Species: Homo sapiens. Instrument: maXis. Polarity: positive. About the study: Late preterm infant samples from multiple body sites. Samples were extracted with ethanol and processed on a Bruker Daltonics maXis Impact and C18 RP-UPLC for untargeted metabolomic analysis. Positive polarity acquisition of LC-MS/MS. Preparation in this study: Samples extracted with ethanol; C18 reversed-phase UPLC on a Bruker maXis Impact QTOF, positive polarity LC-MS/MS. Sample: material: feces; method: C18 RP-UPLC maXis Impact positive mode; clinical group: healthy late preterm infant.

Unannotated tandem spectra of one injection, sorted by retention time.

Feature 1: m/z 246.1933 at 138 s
169.125,4
135.081,6
132.105,6
130.068,32
121.067,7
105.074,4
99.045,9
95.051,33
87.101,12
86.098,100

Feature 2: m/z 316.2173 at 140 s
316.218,7
259.119,4
150.065,11
149.062,100
123.119,10
115.041,3
106.038,4
105.035,36
102.093,29
81.071,3

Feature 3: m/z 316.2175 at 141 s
170.063,5
150.066,12
149.063,100
123.119,6
106.039,4
105.035,40
102.093,14

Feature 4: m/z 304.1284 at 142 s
256.114,9
188.075,15
185.076,20
170.062,20
158.064,12
131.071,7
130.067,100
128.037,6
98.977,8
86.098,8

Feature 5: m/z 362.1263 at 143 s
213.075,13
185.077,19
167.073,14
163.079,18
158.099,18
157.082,50
141.059,7
140.055,100
105.035,21
94.067,6

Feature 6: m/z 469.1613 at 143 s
349.144,9
348.141,36
242.096,12
236.111,21
219.080,14
191.085,8
185.074,15
131.071,9
130.067,100
125.036,6

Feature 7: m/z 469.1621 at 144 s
349.144,7
348.140,33
242.096,10
236.111,21
219.081,12
191.085,9
185.074,15
131.070,11
130.067,100
125.037,7

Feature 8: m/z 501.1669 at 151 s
501.167,100
325.196,2
317.088,3
316.160,2
213.076,3
201.127,6
185.085,12
173.133,6
166.099,2
157.080,2

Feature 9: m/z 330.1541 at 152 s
213.074,10
185.077,20
157.083,35
150.066,4
149.063,70
142.050,4
141.059,6
140.055,100
105.035,19
94.067,9

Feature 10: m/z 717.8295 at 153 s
705.377,19
704.374,47
589.307,15
366.146,26
204.091,44
186.079,25
168.069,47
144.068,11
138.058,100
126.057,22

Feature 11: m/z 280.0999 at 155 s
213.118,19
205.050,6
204.048,62
186.037,14
156.015,50
125.092,8
124.089,100
122.074,8
108.046,59
92.051,36

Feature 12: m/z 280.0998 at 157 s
213.118,20
205.051,6
204.048,62
186.037,13
156.015,48
125.092,8
124.089,100
122.073,8
108.046,61
92.051,37
